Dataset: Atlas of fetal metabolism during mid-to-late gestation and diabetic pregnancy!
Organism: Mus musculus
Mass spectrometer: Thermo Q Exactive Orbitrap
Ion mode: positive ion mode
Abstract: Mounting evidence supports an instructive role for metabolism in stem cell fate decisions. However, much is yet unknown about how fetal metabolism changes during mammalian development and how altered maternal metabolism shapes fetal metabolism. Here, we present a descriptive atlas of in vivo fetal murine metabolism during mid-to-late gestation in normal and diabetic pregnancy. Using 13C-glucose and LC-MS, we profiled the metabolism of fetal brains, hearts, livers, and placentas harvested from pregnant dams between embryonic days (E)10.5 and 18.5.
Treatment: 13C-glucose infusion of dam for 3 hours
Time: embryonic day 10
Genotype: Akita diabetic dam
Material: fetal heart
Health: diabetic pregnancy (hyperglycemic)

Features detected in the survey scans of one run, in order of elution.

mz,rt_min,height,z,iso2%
142.939,10.75,2.3e5,-,-
262.888,10.75,9.2e4,-,-
244.024,10.75,6.9e4,1,15
260.001,10.75,6.8e4,-,-
212.064,10.75,5.4e4,-,-
185.129,10.75,4.9e4,2,-
183.965,10.75,4.1e4,-,-
218.975,10.75,3.6e4,-,-
202.997,10.75,3.6e4,-,-
354.026,10.75,3.3e4,-,-
192.050,10.75,3.3e4,-,-
278.862,10.75,2.8e4,-,-
274.032,10.75,2.6e4,-,-
338.924,10.75,2.3e4,-,-
322.946,10.75,2.0e4,-,-
221.008,10.75,1.8e4,-,-
212.053,10.75,1.7e4,-,-
297.898,10.75,1.6e4,-,-
220.082,10.75,1.2e4,-,-
473.976,10.75,1.2e4,-,-
401.869,10.75,1.2e4,-,-
144.935,10.75,1.2e4,-,-
226.035,10.75,1.1e4,-,-
417.846,10.75,9.0e3,-,-
294.975,10.75,8.5e3,-,-
299.931,10.75,7.5e3,-,-
206.103,10.75,7.4e3,-,-
198.943,10.75,6.9e3,-,-
216.160,10.75,6.0e3,-,-
118.100,10.75,5.9e3,-,-
91.054,10.75,5.6e3,-,-
274.274,10.75,5.2e3,-,-
157.170,10.81,1.9e5,1,-
224.979,10.81,5.9e4,1,16
240.957,10.81,3.2e4,-,-
236.985,10.81,1.3e4,-,-
303.902,10.81,1.0e4,-,-
284.870,10.81,9.9e3,-,-
240.049,10.81,8.7e3,-,-
199.930,10.81,8.4e3,-,-
217.941,10.81,7.6e3,-,-
373.058,10.81,7.6e3,-,-
164.008,10.81,6.4e3,-,-
298.947,10.81,6.0e3,-,-
104.082,10.81,5.9e3,-,-
164.921,10.87,7.2e4,-,-
179.129,10.87,5.8e4,2,-
223.945,10.87,3.0e4,-,-
239.923,10.87,2.2e4,-,-
157.036,10.87,1.8e4,-,-
180.895,10.87,1.5e4,-,-
204.913,10.87,1.3e4,-,-
159.124,10.87,4.7e3,-,-
191.139,10.93,2.1e5,1,-
356.076,10.93,1.3e4,-,-
222.911,10.93,1.3e4,-,-
230.197,10.93,7.7e3,-,-
171.088,10.93,5.0e3,-,-
213.123,10.93,5.0e3,-,-
606.085,10.98,2.2e4,1,-
133.137,10.98,1.3e4,-,-
177.086,10.98,7.4e3,-,-
202.069,10.98,6.7e3,-,-
216.067,10.98,5.2e3,-,-
115.087,11.04,1.8e5,1,-
146.165,11.04,5.0e4,-,-
193.095,11.04,3.2e4,-,-
195.059,11.04,1.7e4,-,-
134.094,11.04,1.5e4,-,-
344.185,11.04,1.4e4,-,-
253.097,11.04,1.2e4,-,-
252.063,11.04,1.1e4,-,-
171.053,11.04,7.6e3,-,-
405.199,11.04,6.6e3,-,-
70.066,11.04,6.5e3,-,-
99.056,11.04,6.1e3,-,-
280.984,11.04,4.9e3,-,-
136.076,11.04,4.8e3,-,-
207.059,11.04,4.8e3,-,-
129.066,11.04,4.4e3,-,-
103.087,11.04,4.3e3,-,-
123.041,11.10,1.0e5,1,15
155.079,11.10,6.5e4,-,-
177.061,11.10,2.9e4,-,-
256.059,11.10,2.6e4,-,-
163.108,11.10,1.6e4,-,-
209.069,11.10,1.5e4,-,-
136.950,11.10,1.5e4,-,-
196.093,11.10,1.3e4,-,-
212.033,11.10,1.3e4,-,-
235.052,11.10,1.0e4,-,-
356.006,11.10,8.4e3,-,-
178.903,11.10,8.1e3,-,-
217.054,11.10,7.9e3,-,-
251.054,11.10,4.6e3,-,-
139.018,11.16,1.7e5,-,-
186.944,11.16,4.1e4,-,-
162.929,11.16,4.1e4,-,-
144.928,11.16,4.0e4,-,-
202.922,11.16,3.7e4,-,-
168.946,11.16,2.7e4,-,-
306.093,11.16,2.1e4,-,-
290.035,11.16,1.9e4,-,-
220.925,11.16,1.0e4,-,-
268.893,11.16,8.6e3,-,-
133.115,11.16,7.8e3,-,-
137.980,11.16,6.8e3,-,-
239.932,11.16,5.9e3,-,-
374.903,11.16,5.6e3,-,-
161.999,11.16,5.4e3,-,-
272.033,11.16,4.7e3,-,-
246.243,11.16,4.3e3,-,-
189.135,11.22,1.3e5,1,-
128.954,11.22,7.5e4,-,-
212.015,11.22,2.7e4,-,-
274.057,11.22,2.2e4,-,-
212.179,11.22,1.6e4,-,-
164.930,11.22,1.3e4,-,-
218.896,11.22,9.9e3,-,-
328.075,11.22,9.6e3,-,-
201.973,11.22,8.4e3,-,-
313.000,11.22,7.7e3,-,-
351.937,11.22,7.7e3,-,-
418.893,11.22,5.2e3,-,-
370.982,11.22,5.2e3,-,-
198.008,11.22,5.0e3,-,-
218.936,11.22,4.7e3,-,-
160.901,11.22,4.5e3,-,-
120.973,11.28,4.2e4,1,12
291.068,11.28,2.3e4,-,-
203.007,11.28,1.4e4,-,-
304.937,11.28,1.1e4,-,-
339.264,11.28,9.3e3,-,-
184.920,11.28,9.2e3,-,-
195.974,11.28,9.1e3,-,-
375.937,11.28,8.5e3,-,-
136.946,11.28,7.1e3,-,-
215.077,11.28,6.9e3,-,-
296.051,11.28,6.5e3,-,-
220.920,11.28,5.7e3,-,-
188.942,11.28,5.5e3,-,-
243.000,11.28,5.3e3,-,-
378.902,11.28,5.2e3,-,-
155.982,11.28,4.7e3,-,-
274.944,11.28,4.5e3,-,-
257.153,11.33,1.6e5,1,4
122.007,11.33,5.2e4,1,14
284.197,11.33,4.9e4,1,-
275.091,11.33,2.7e4,-,-
183.110,11.33,2.2e4,-,-
163.033,11.33,2.0e4,-,-
213.094,11.33,1.9e4,-,-
306.075,11.33,1.2e4,-,-
205.093,11.33,1.1e4,-,-
166.975,11.33,9.7e3,-,-
206.988,11.33,9.1e3,-,-
216.171,11.33,7.4e3,-,-
346.982,11.33,6.9e3,-,-
78.956,11.33,6.5e3,-,-
223.986,11.33,6.1e3,-,-
327.337,11.33,5.5e3,-,-
284.988,11.33,5.2e3,-,-
219.989,11.33,5.0e3,-,-
137.071,11.39,3.6e4,-,-
203.956,11.39,3.1e4,-,-
142.948,11.39,2.8e4,-,-
239.964,11.39,1.2e4,-,-
428.275,11.39,1.1e4,-,-
226.937,11.39,1.0e4,-,-
218.984,11.39,9.8e3,-,-
219.983,11.39,8.0e3,-,-
240.998,11.39,7.6e3,-,-
234.918,11.39,6.5e3,-,-
142.052,11.39,6.3e3,-,-
219.930,11.39,6.0e3,-,-
202.918,11.39,5.3e3,-,-
237.001,11.39,5.3e3,-,-
221.023,11.39,4.6e3,-,-
340.041,11.39,4.0e3,-,-
205.118,11.39,4.0e3,-,-
217.950,11.45,1.0e4,-,-
261.946,11.45,7.8e3,-,-
225.020,11.45,5.8e3,-,-
132.077,11.45,5.7e3,-,-
212.986,11.45,5.7e3,-,-
401.887,11.45,5.4e3,-,-
422.870,11.45,4.3e3,-,-
163.075,11.45,4.1e3,-,-
197.009,11.51,1.7e4,-,-
75.056,11.51,8.3e3,-,-
434.038,11.51,5.9e3,-,-
189.062,11.51,4.0e3,-,-
399.891,11.51,3.5e3,-,-
308.091,11.57,1.2e4,-,-
278.903,11.57,3.9e3,-,-
598.068,11.63,1.2e5,1,12
603.025,11.63,3.9e4,1,-
405.009,11.63,2.5e4,-,-
625.008,11.63,1.2e4,-,-
604.088,11.63,1.1e4,-,-
